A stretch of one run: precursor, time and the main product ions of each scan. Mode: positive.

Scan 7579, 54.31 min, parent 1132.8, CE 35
strong (>30%): 1101.5
medium (5-30%): 1043.5

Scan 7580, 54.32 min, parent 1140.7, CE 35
strong (>30%): 1081.7 1082.7 1121.6
medium (5-30%): 1083.6 1084.7 1122.7 1123.8
weak (<5%): 1010.6 1011.7

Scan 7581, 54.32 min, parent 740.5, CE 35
strong (>30%): 306.5 337.4 595.6 596.5 597.5
medium (5-30%): 317.4 598.6 599.4 627.5 629.5
weak (<5%): 628.5

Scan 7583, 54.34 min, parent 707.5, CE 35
strong (>30%): 595.5
medium (5-30%): 596.7
weak (<5%): 317.4

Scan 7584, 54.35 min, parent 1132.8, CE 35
strong (>30%): 1101.5
weak (<5%): 665.4 1102.4

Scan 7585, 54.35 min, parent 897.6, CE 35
strong (>30%): 309.2 450.0 462.5 484.5 524.8 626.5 669.5 739.3 768.3 839.4 860.9 880.6
medium (5-30%): 275.0 312.1 376.0 378.9 465.4 522.9 576.8 584.4 596.5 599.4 608.9 689.3 740.5 753.8 754.6 767.5 784.2 849.7 851.7 878.9

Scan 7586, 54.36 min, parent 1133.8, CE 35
strong (>30%): 1101.5 1102.5
weak (<5%): 892.5

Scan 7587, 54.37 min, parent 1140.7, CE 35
strong (>30%): 1081.7 1082.7 1121.7
medium (5-30%): 1083.7 1084.9 1122.6 1123.7
weak (<5%): 1010.5

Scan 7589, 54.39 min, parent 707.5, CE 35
strong (>30%): 595.5
medium (5-30%): 596.6 663.4
weak (<5%): 317.4

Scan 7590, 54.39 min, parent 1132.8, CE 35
strong (>30%): 1101.5
weak (<5%): 665.5 1043.6

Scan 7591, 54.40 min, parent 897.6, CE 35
strong (>30%): 444.2 453.3 461.6 670.5 767.5 777.5 811.6 882.0
medium (5-30%): 345.3 376.1 377.4 431.1 490.5 561.5 588.3 600.7 603.4 627.5 683.5 689.4 696.7 728.5 748.4 752.8 760.5 765.3 768.9 789.6 809.3 849.1

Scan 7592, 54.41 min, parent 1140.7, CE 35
strong (>30%): 1081.7 1082.7 1121.7
medium (5-30%): 1010.7 1053.6 1083.7 1084.7 1122.7 1123.8

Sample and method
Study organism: Glycine max
Acquired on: LTQ-FT (Thermo Fisher Scientific)
This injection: cultivar: Tanbakuro; organism: Glycine max; tissue: green seed
Dataset: Comparison of seed metabolites among soybean varieties
Accession: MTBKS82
